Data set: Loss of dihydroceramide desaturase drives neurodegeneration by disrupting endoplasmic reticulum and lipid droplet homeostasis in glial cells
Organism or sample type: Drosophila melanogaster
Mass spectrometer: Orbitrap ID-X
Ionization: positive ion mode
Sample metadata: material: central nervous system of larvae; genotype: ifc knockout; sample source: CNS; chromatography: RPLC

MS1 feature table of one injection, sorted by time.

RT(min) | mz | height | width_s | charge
3.37 | 452.277 | 2.4e5 | 5 | 1
3.37 | 210.134 | 7.8e4 | 83 | -
3.37 | 647.436 | 7.4e4 | 5 | -
3.37 | 198.953 | 6.0e4 | 3 | -
3.37 | 664.496 | 1.9e5 | 6 | 1
3.37 | 734.541 | 1.8e5 | 5 | 1
3.37 | 691.474 | 1.3e5 | 5 | -
3.37 | 687.396 | 5.0e4 | 3 | 1
3.38 | 632.396 | 4.5e4 | 6 | -
3.39 | 352.306 | 5.6e4 | 7 | -
3.39 | 918.775 | 5.0e4 | 140 | -
3.39 | 686.396 | 2.3e5 | 5 | -
3.39 | 720.526 | 8.5e4 | 5 | 1
3.40 | 694.501 | 3.1e5 | 5 | 1
3.40 | 380.337 | 1.5e5 | 10 | 1
3.40 | 335.279 | 8.2e4 | 8 | -
3.40 | 573.303 | 6.5e4 | 5 | -
3.40 | 541.730 | 4.9e4 | 7 | -
3.41 | 555.293 | 1.0e5 | 5 | 1
3.42 | 704.863 | 2.4e5 | 188 | -
3.42 | 738.040 | 4.4e4 | 7 | -
3.42 | 694.014 | 4.3e4 | 8 | -
3.42 | 715.526 | 4.7e4 | 8 | -
3.43 | 704.531 | 6.9e4 | 3 | 1
3.43 | 198.953 | 6.7e4 | 5 | -
3.44 | 690.515 | 2.5e5 | 5 | 1
3.44 | 384.347 | 2.3e5 | 5 | 1
3.44 | 634.453 | 6.4e4 | 6 | 1
3.44 | 603.410 | 1.9e5 | 5 | 1
3.44 | 647.448 | 1.7e5 | 5 | -
3.44 | 676.499 | 1.3e5 | 4 | 1
3.44 | 336.311 | 4.3e4 | 8 | -
3.45 | 737.540 | 4.5e4 | 6 | -
3.45 | 716.028 | 4.5e4 | 4 | -
3.46 | 742.811 | 1.1e5 | 181 | -
3.46 | 258.279 | 1.0e5 | 8 | 1
3.46 | 573.957 | 8.9e4 | 268 | -
3.47 | 620.412 | 1.4e5 | 5 | -
3.47 | 749.921 | 1.3e5 | 168 | -
3.47 | 793.885 | 5.4e4 | 16 | -
3.47 | 1474.664 | 4.5e4 | 92 | -
3.47 | 528.899 | 3.0e5 | 224 | -
3.48 | 880.827 | 1.5e5 | 172 | -
3.48 | 1123.830 | 8.0e4 | 199 | -
3.48 | 599.337 | 5.8e4 | 5 | 1
3.48 | 1101.848 | 5.6e4 | 96 | -
3.48 | 441.362 | 4.5e4 | 5 | -
3.49 | 632.473 | 1.5e5 | 5 | 1
3.49 | 453.221 | 1.3e5 | 5 | -
3.49 | 1298.700 | 7.9e4 | 191 | -
3.49 | 646.489 | 3.2e5 | 5 | 1
3.50 | 1122.736 | 1.2e5 | 300 | -
3.50 | 1145.812 | 8.4e4 | 212 | -
3.50 | 603.421 | 1.7e5 | 5 | -
3.50 | 660.505 | 1.0e5 | 4 | 1
3.50 | 590.426 | 8.0e4 | 7 | -
3.50 | 198.953 | 7.4e4 | 5 | -
3.50 | 524.298 | 5.7e4 | 5 | -
3.50 | 1116.721 | 5.2e4 | 206 | -
3.51 | 577.441 | 8.1e4 | 2 | -
3.51 | 604.470 | 4.8e4 | 4 | -
3.52 | 548.379 | 4.7e4 | 14 | -
3.52 | 478.293 | 6.3e4 | 5 | -
3.53 | 946.773 | 1.7e5 | 508 | -
3.53 | 222.029 | 7.8e4 | 87 | -
3.54 | 1138.703 | 6.5e4 | 279 | -
3.54 | 536.396 | 4.9e4 | 7 | -
3.54 | 762.558 | 4.5e4 | 7 | -
3.54 | 546.400 | 1.1e5 | 5 | 1
3.54 | 1056.791 | 7.7e4 | 119 | -
3.54 | 403.233 | 5.7e4 | 5 | -
3.54 | 406.280 | 5.4e4 | 5 | -
3.54 | 617.180 | 4.5e4 | 6 | -
3.55 | 598.453 | 1.3e5 | 7 | 1
3.55 | 1276.718 | 8.7e4 | 170 | -
3.55 | 369.200 | 6.8e4 | 6 | 1
3.55 | 602.463 | 3.6e5 | 5 | 1
3.55 | 588.447 | 1.9e5 | 5 | 1
3.55 | 559.395 | 1.5e5 | 5 | -
3.55 | 718.531 | 6.3e4 | 10 | -
3.55 | 376.893 | 4.4e4 | 5 | -
3.56 | 616.478 | 1.3e5 | 6 | 1
3.57 | 616.177 | 9.9e4 | 6 | -
3.57 | 562.395 | 6.9e4 | 5 | -
3.57 | 488.375 | 6.1e4 | 3 | -
3.57 | 517.364 | 4.8e4 | 6 | -
3.58 | 1078.772 | 1.4e5 | 156 | -
3.58 | 560.442 | 1.0e5 | 8 | -
3.58 | 1321.776 | 5.3e4 | 160 | -
3.58 | 595.939 | 5.1e4 | 10 | -
3.59 | 1144.718 | 8.4e4 | 285 | -
3.59 | 520.340 | 5.4e4 | 5 | 1
3.60 | 969.848 | 9.6e4 | 316 | -
3.60 | 359.207 | 8.0e4 | 5 | 1
3.61 | 572.452 | 2.3e5 | 5 | 1
3.61 | 281.295 | 2.1e5 | 6 | 1
3.61 | 530.405 | 5.7e4 | 5 | 1
3.62 | 502.374 | 1.5e5 | 6 | 1
3.62 | 515.369 | 1.4e5 | 5 | -
3.62 | 674.505 | 9.2e4 | 11 | -
3.62 | 453.221 | 1.3e5 | 5 | -
3.64 | 516.414 | 1.1e5 | 5 | -
3.65 | 335.133 | 4.6e4 | 5 | -
3.65 | 675.508 | 4.4e4 | 9 | -
3.66 | 222.029 | 6.1e4 | 240 | -
3.67 | 315.180 | 2.5e5 | 5 | 1
3.67 | 518.369 | 5.7e4 | 6 | -
3.67 | 528.426 | 3.3e5 | 5 | 1
3.67 | 465.261 | 3.0e5 | 5 | 1
3.67 | 458.348 | 2.1e5 | 5 | 1
3.67 | 471.342 | 8.0e4 | 5 | -
3.67 | 486.379 | 6.2e4 | 6 | 1
3.67 | 631.482 | 6.1e4 | 9 | -
3.67 | 233.190 | 5.8e4 | 8 | -
3.70 | 630.479 | 1.6e5 | 10 | -
3.72 | 277.216 | 6.6e4 | 8 | -
3.72 | 373.295 | 6.1e4 | 6 | 1
3.72 | 581.309 | 6.1e4 | 5 | 1
3.72 | 390.321 | 4.7e4 | 6 | -
3.72 | 421.235 | 1.1e5 | 5 | 1
3.72 | 253.239 | 5.6e4 | 12 | -
3.72 | 442.353 | 5.4e4 | 6 | 1
3.74 | 414.321 | 9.9e4 | 6 | 1
3.74 | 426.322 | 9.5e4 | 6 | -
3.74 | 478.293 | 8.9e4 | 6 | -
3.74 | 427.316 | 6.2e4 | 5 | -
3.74 | 441.332 | 4.3e4 | 4 | 1
3.76 | 524.298 | 1.7e5 | 5 | 1
3.77 | 586.453 | 1.9e5 | 11 | 1
3.78 | 412.342 | 2.7e5 | 5 | 1
3.78 | 427.265 | 1.3e5 | 8 | -
3.78 | 382.295 | 1.3e5 | 5 | 1
3.78 | 339.253 | 8.4e4 | 5 | 1
3.78 | 361.235 | 1.2e5 | 5 | 1
3.78 | 440.373 | 6.8e4 | 6 | -
3.79 | 592.327 | 8.9e4 | 5 | 1
3.79 | 331.340 | 8.2e4 | 7 | -
3.79 | 634.374 | 4.4e4 | 6 | -
3.80 | 1279.778 | 1.3e5 | 9 | 1
3.80 | 427.599 | 8.9e4 | 9 | -
3.80 | 543.430 | 8.4e4 | 12 | -
3.83 | 641.898 | 7.4e4 | 8 | -
3.84 | 542.426 | 2.4e5 | 13 | -
3.84 | 363.220 | 9.8e4 | 5 | 1
3.86 | 570.458 | 4.8e4 | 19 | -
3.88 | 498.400 | 3.2e5 | 12 | 1
3.88 | 526.431 | 8.1e4 | 16 | -
3.91 | 285.335 | 2.1e5 | 8 | 1
3.95 | 595.318 | 7.5e4 | 6 | 1
3.95 | 496.340 | 5.4e4 | 5 | 1
3.97 | 418.353 | 2.7e5 | 5 | 1
3.97 | 355.284 | 1.2e5 | 6 | 1
3.98 | 454.374 | 3.3e5 | 12 | 1
3.98 | 372.347 | 1.5e5 | 5 | 1
3.98 | 482.405 | 1.4e5 | 15 | -
3.98 | 354.337 | 1.3e5 | 6 | 1
3.99 | 417.405 | 6.4e4 | 5 | 1
3.99 | 854.584 | 4.8e4 | 8 | -
4.03 | 810.557 | 6.5e4 | 8 | 1
4.03 | 411.351 | 5.4e4 | 12 | -
4.05 | 656.494 | 6.1e4 | 10 | 1
4.05 | 731.974 | 4.5e4 | 29 | -
4.06 | 410.348 | 2.3e5 | 13 | -
4.06 | 438.379 | 2.3e5 | 13 | 1
4.06 | 393.321 | 5.8e4 | 13 | -
4.08 | 394.353 | 2.4e5 | 13 | 1
4.08 | 766.531 | 8.5e4 | 7 | 1
4.08 | 732.476 | 4.4e4 | 15 | -
4.10 | 400.342 | 2.6e5 | 7 | 1
4.11 | 349.295 | 8.6e4 | 12 | 1
4.12 | 366.321 | 7.1e4 | 12 | -
4.14 | 390.321 | 5.6e4 | 5 | 1
4.15 | 355.284 | 3.0e5 | 5 | 1
4.15 | 722.505 | 1.0e5 | 7 | 1
4.15 | 373.295 | 5.0e4 | 5 | 1
4.18 | 402.358 | 7.9e4 | 7 | 1
4.18 | 454.293 | 6.4e4 | 6 | 1
4.18 | 350.327 | 5.9e4 | 12 | 1
4.23 | 678.479 | 1.3e5 | 7 | 1
4.24 | 648.390 | 5.6e4 | 5 | 1
4.24 | 620.358 | 4.8e4 | 5 | 1
4.25 | 592.327 | 2.2e5 | 6 | 1
4.25 | 634.374 | 1.4e5 | 6 | 1
4.25 | 564.296 | 6.9e4 | 6 | 1
4.26 | 253.239 | 7.6e4 | 13 | 1
4.28 | 372.347 | 1.1e5 | 7 | 1
4.30 | 634.453 | 1.5e5 | 7 | 1
4.31 | 496.340 | 3.1e5 | 6 | 1
4.32 | 225.207 | 1.8e5 | 16 | 1
4.37 | 425.775 | 1.5e5 | 5 | 2
4.37 | 522.356 | 1.3e5 | 6 | 1
4.37 | 850.542 | 2.7e5 | 6 | 1
4.37 | 590.426 | 1.6e5 | 7 | -
4.38 | 688.521 | 4.3e4 | 27 | -
4.40 | 591.430 | 5.7e4 | 7 | 1
4.45 | 328.321 | 7.0e4 | 7 | 1
4.46 | 546.400 | 1.5e5 | 8 | 1
4.47 | 644.494 | 6.5e4 | 30 | -
4.50 | 600.468 | 9.1e4 | 28 | -
4.51 | 426.358 | 3.2e5 | 8 | 1
4.53 | 531.408 | 5.8e4 | 5 | 1
4.54 | 502.374 | 1.3e5 | 7 | 1
4.55 | 530.405 | 5.1e4 | 8 | -
4.60 | 339.289 | 4.5e4 | 6 | 1
4.62 | 714.536 | 4.4e4 | 10 | -
4.63 | 480.309 | 3.1e5 | 5 | 1
4.63 | 556.442 | 1.2e5 | 30 | -
4.63 | 458.348 | 6.1e4 | 11 | 1
4.63 | 486.379 | 6.0e4 | 9 | 1
4.66 | 512.416 | 1.5e5 | 31 | 1
4.72 | 363.311 | 4.9e4 | 30 | -
4.72 | 522.355 | 2.5e5 | 6 | 1
4.75 | 468.390 | 1.7e5 | 30 | -
4.79 | 469.393 | 4.4e4 | 28 | -
4.81 | 496.421 | 8.4e4 | 31 | 1
4.83 | 452.395 | 1.1e5 | 32 | -
4.86 | 702.536 | 5.2e4 | 26 | 1
4.86 | 851.546 | 5.2e4 | 6 | -
4.86 | 422.294 | 1.3e5 | 5 | 1
4.87 | 464.340 | 1.9e5 | 5 | 1
4.87 | 478.356 | 1.2e5 | 6 | 1
4.88 | 850.542 | 1.0e5 | 7 | -
4.88 | 450.325 | 5.2e4 | 5 | 1
4.88 | 424.363 | 1.4e5 | 31 | -
4.90 | 574.320 | 2.6e5 | 6 | 1
4.90 | 557.293 | 1.4e5 | 7 | 1
4.91 | 658.413 | 1.8e5 | 6 | 1
4.91 | 630.382 | 1.6e5 | 6 | 1
4.91 | 658.510 | 8.4e4 | 27 | -
4.95 | 408.368 | 1.2e5 | 33 | 1
4.95 | 380.337 | 4.6e4 | 33 | 1
4.97 | 360.363 | 1.4e5 | 8 | 1
4.99 | 614.484 | 1.4e5 | 26 | -
5.07 | 570.458 | 2.0e5 | 27 | -
5.07 | 644.494 | 4.7e4 | 7 | 1
5.08 | 583.324 | 4.8e4 | 7 | 1
5.11 | 398.233 | 6.8e4 | 5 | -
5.12 | 615.487 | 4.7e4 | 27 | -
5.14 | 475.297 | 3.3e5 | 7 | 1
5.14 | 649.507 | 4.9e4 | 6 | 1
5.15 | 562.402 | 2.1e5 | 6 | 1
5.15 | 492.324 | 1.9e5 | 6 | 1
5.15 | 526.314 | 1.4e5 | 6 | 1
5.15 | 520.355 | 3.4e5 | 6 | 1
5.15 | 576.418 | 1.7e5 | 6 | 1
5.15 | 518.340 | 8.2e4 | 5 | -
5.15 | 663.523 | 6.9e4 | 7 | 1
5.15 | 600.468 | 6.3e4 | 6 | 1
5.15 | 548.386 | 4.4e4 | 6 | 1
5.16 | 526.431 | 2.6e5 | 26 | 1
5.21 | 571.461 | 6.6e4 | 25 | -
5.24 | 556.442 | 6.9e4 | 7 | 1
5.27 | 482.405 | 2.7e5 | 27 | -
5.27 | 554.463 | 5.3e4 | 26 | -
5.28 | 286.310 | 5.6e4 | 15 | 1
5.33 | 462.379 | 4.8e4 | 5 | 1
5.36 | 512.416 | 7.7e4 | 7 | 1
5.36 | 511.440 | 4.4e4 | 24 | -
5.38 | 438.379 | 2.4e5 | 26 | 1
5.38 | 421.352 | 6.2e4 | 25 | 1
5.39 | 483.409 | 7.9e4 | 26 | -
5.40 | 467.414 | 6.4e4 | 26 | -
5.41 | 510.437 | 1.2e5 | 26 | -
5.42 | 468.390 | 7.0e4 | 8 | -
5.43 | 394.353 | 1.0e5 | 26 | -
5.45 | 422.384 | 2.7e5 | 25 | 1
5.45 | 377.326 | 1.0e5 | 25 | -
5.46 | 597.333 | 5.5e4 | 6 | 1
5.47 | 718.489 | 8.6e4 | 6 | 1
5.47 | 690.458 | 6.6e4 | 6 | 1
5.47 | 526.447 | 4.3e4 | 7 | -
5.49 | 466.410 | 2.2e5 | 26 | -
5.51 | 402.394 | 7.8e4 | 7 | 1
5.51 | 253.239 | 4.6e4 | 12 | 1
5.58 | 336.326 | 8.2e4 | 6 | 1
5.60 | 399.310 | 8.1e4 | 6 | 1
5.61 | 225.207 | 1.0e5 | 18 | -
5.61 | 378.358 | 8.8e4 | 26 | 1
5.62 | 339.289 | 6.5e4 | 5 | 1
5.62 | 408.368 | 5.8e4 | 8 | 1
5.62 | 357.300 | 5.3e4 | 6 | 1
5.62 | 439.303 | 4.5e4 | 5 | 1
5.64 | 358.354 | 5.5e4 | 6 | -
5.72 | 427.321 | 1.2e5 | 7 | -
5.79 | 623.349 | 1.1e5 | 7 | 1
5.86 | 439.426 | 4.8e4 | 7 | 1
5.88 | 352.321 | 1.6e5 | 7 | 1
5.89 | 522.326 | 7.6e4 | 14 | -
5.91 | 781.982 | 3.2e5 | 14 | 2
5.91 | 521.657 | 1.4e5 | 16 | 3
5.97 | 508.189 | 1.4e5 | 5 | 1
5.97 | 463.131 | 1.3e5 | 6 | 1
5.97 | 382.368 | 1.2e5 | 8 | 1
5.97 | 314.342 | 1.2e5 | 9 | -
5.97 | 371.101 | 1.1e5 | 5 | -
5.97 | 299.062 | 8.7e4 | 5 | -
5.97 | 445.120 | 6.0e4 | 5 | 1
5.97 | 355.070 | 5.5e4 | 5 | 1
5.97 | 480.157 | 4.8e4 | 5 | 1
5.98 | 297.083 | 5.7e4 | 5 | -
5.99 | 223.064 | 4.7e4 | 5 | -
6.00 | 606.370 | 1.4e5 | 7 | -
6.00 | 589.327 | 9.8e4 | 8 | 1
6.00 | 645.390 | 7.4e4 | 8 | 1
6.01 | 574.317 | 2.1e5 | 8 | 1
6.01 | 397.201 | 1.3e5 | 6 | 1
6.02 | 621.388 | 8.4e4 | 6 | 1
6.04 | 411.180 | 4.8e4 | 7 | -
6.07 | 428.374 | 9.9e4 | 9 | 1
6.13 | 430.389 | 5.9e4 | 8 | 1
6.26 | 400.379 | 1.1e5 | 8 | 1
6.29 | 650.439 | 7.9e4 | 11 | 1
6.29 | 531.408 | 5.3e4 | 2 | -
6.29 | 808.578 | 5.3e4 | 6 | 1
6.39 | 764.552 | 8.3e4 | 7 | 1
6.49 | 720.526 | 1.5e5 | 5 | 1
6.51 | 374.363 | 1.1e5 | 13 | 1
6.52 | 531.408 | 5.1e4 | 2 | -
6.62 | 676.500 | 1.7e5 | 6 | 1
6.62 | 385.288 | 6.2e4 | 5 | 1
6.63 | 515.351 | 1.1e5 | 6 | 1
6.65 | 608.392 | 3.0e5 | 10 | 1
6.65 | 567.364 | 5.8e4 | 8 | 2
6.67 | 482.324 | 2.6e5 | 6 | 1
6.72 | 381.300 | 1.9e5 | 6 | 1
6.72 | 632.473 | 1.7e5 | 6 | 1
6.72 | 546.437 | 8.9e4 | 6 | 1
6.72 | 441.321 | 8.1e4 | 7 | 1
6.72 | 503.369 | 7.9e4 | 6 | 1
6.73 | 476.358 | 1.0e5 | 7 | -
6.73 | 481.314 | 4.7e4 | 6 | -
6.76 | 387.311 | 5.6e4 | 7 | 1
6.78 | 450.379 | 1.0e5 | 7 | 1
6.85 | 588.447 | 1.6e5 | 6 | 1
6.85 | 616.478 | 5.7e4 | 5 | -
6.90 | 253.239 | 8.2e4 | 13 | -
6.93 | 752.441 | 1.6e5 | 5 | 1
6.93 | 668.348 | 5.7e4 | 6 | 1
6.93 | 790.417 | 5.1e4 | 5 | -
6.93 | 659.287 | 2.0e5 | 5 | 1
6.93 | 695.359 | 1.8e5 | 6 | 1
6.93 | 696.379 | 6.4e4 | 5 | 1
6.93 | 874.511 | 5.8e4 | 6 | -
6.93 | 861.506 | 4.8e4 | 5 | 1
6.94 | 1318.661 | 2.2e5 | 3 | 1
6.94 | 1290.629 | 8.6e4 | 4 | 1
6.94 | 1360.708 | 7.7e4 | 4 | 1
6.94 | 1374.723 | 5.5e4 | 4 | 1
6.94 | 360.363 | 4.4e4 | 219 | -
6.95 | 835.251 | 6.2e4 | 5 | 1
6.95 | 888.526 | 5.7e4 | 6 | 1
6.95 | 581.243 | 4.4e4 | 5 | 1
6.96 | 701.474 | 4.5e4 | 6 | -
6.96 | 544.421 | 1.1e5 | 6 | 1
6.97 | 572.452 | 6.0e4 | 6 | 1
7.00 | 225.207 | 1.6e5 | 14 | 1
7.01 | 576.484 | 4.5e4 | 7 | 1
7.09 | 500.395 | 6.4e4 | 6 | 1
7.10 | 528.426 | 5.7e4 | 7 | 1
7.17 | 672.526 | 5.3e4 | 7 | 1
7.20 | 476.395 | 1.1e5 | 7 | -
7.21 | 448.363 | 4.8e4 | 13 | -
7.21 | 413.326 | 4.8e4 | 7 | 1
7.30 | 628.500 | 6.2e4 | 8 | 1
7.36 | 354.337 | 1.4e5 | 6 | 1
7.36 | 399.395 | 7.9e4 | 6 | -
7.37 | 554.345 | 4.9e4 | 6 | 1
7.41 | 584.473 | 6.8e4 | 8 | 1
7.51 | 441.442 | 6.3e4 | 5 | 1
7.51 | 448.291 | 1.4e5 | 96 | 1
7.53 | 354.337 | 3.3e5 | 5 | 1
7.53 | 336.326 | 2.6e5 | 6 | 1
7.53 | 540.447 | 7.9e4 | 7 | 1
7.53 | 319.300 | 5.3e4 | 6 | 1
7.53 | 399.395 | 2.6e5 | 5 | 1
7.54 | 376.319 | 6.2e4 | 4 | 1
7.55 | 376.342 | 1.2e5 | 6 | 1
7.55 | 683.543 | 9.9e4 | 6 | 1
7.55 | 743.141 | 5.6e4 | 7 | -
7.56 | 415.237 | 1.9e5 | 7 | 1
7.56 | 731.619 | 1.4e5 | 6 | -
7.56 | 765.123 | 7.7e4 | 8 | 1
7.56 | 573.194 | 6.8e4 | 8 | -
7.56 | 690.533 | 4.4e4 | 5 | -
7.57 | 545.195 | 2.7e5 | 8 | 1
7.57 | 713.609 | 1.8e5 | 6 | -
7.57 | 686.574 | 1.8e5 | 5 | 1
7.57 | 704.585 | 1.3e5 | 5 | 1
7.57 | 709.540 | 9.4e4 | 5 | 1
7.57 | 713.585 | 8.8e4 | 5 | 1
7.57 | 875.472 | 6.6e4 | 6 | 1
7.57 | 682.363 | 5.4e4 | 7 | 1
7.57 | 745.514 | 5.2e4 | 5 | 1
7.57 | 731.596 | 4.7e4 | 5 | -
7.57 | 353.266 | 1.8e5 | 6 | -
7.57 | 691.529 | 1.8e5 | 4 | 1
7.57 | 331.284 | 1.2e5 | 6 | 1
7.57 | 1116.720 | 4.4e4 | 8 | -
7.58 | 770.809 | 2.3e5 | 500 | -
7.58 | 567.177 | 1.8e5 | 9 | 1
